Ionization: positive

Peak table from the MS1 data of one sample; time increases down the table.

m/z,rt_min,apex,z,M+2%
169.976,7.36,3.4e1,-,-
182.976,7.42,4.1e1,-,-
186.955,7.47,1.0e2,-,-
141.958,7.49,7.8e1,-,-
154.987,7.54,4.9e1,-,-
159.963,7.56,3.5e1,-,-
154.983,7.59,5.5e1,-,-
186.953,7.65,8.1e1,-,-
143.038,7.74,3.5e1,-,-
130.007,7.78,8.3e1,-,-
169.976,7.80,3.7e1,-,-
156.971,7.85,3.2e1,-,-
154.990,7.90,4.9e1,-,-
171.992,7.94,3.4e1,-,-
112.015,7.96,5.9e1,-,-
482.216,7.96,3.9e1,-,-
130.007,7.97,8.3e1,-,-
154.989,8.02,4.5e1,-,-
482.221,8.04,4.1e1,1,-
149.953,8.05,3.5e1,-,-
228.191,8.17,4.2e1,-,-
482.214,8.17,3.2e1,-,-
228.195,8.19,4.2e1,-,-
186.955,8.21,1.0e2,1,-
228.193,8.26,4.7e1,-,-
149.952,8.34,5.4e1,-,-
228.193,8.39,3.2e1,-,-
139.986,8.43,3.2e1,-,-
387.175,8.45,4.2e1,-,-
159.962,8.48,3.3e1,-,-
154.988,8.52,4.8e1,-,-
186.956,8.57,9.7e1,-,-
149.952,8.57,5.0e1,-,-
111.982,8.57,3.8e1,-,-
111.984,8.67,4.4e1,-,-
158.001,8.69,1.1e2,-,-
102.013,8.79,4.8e1,-,-
141.958,8.85,7.7e1,-,-
154.990,8.90,4.4e1,-,-
121.063,8.90,1.2e2,1,-
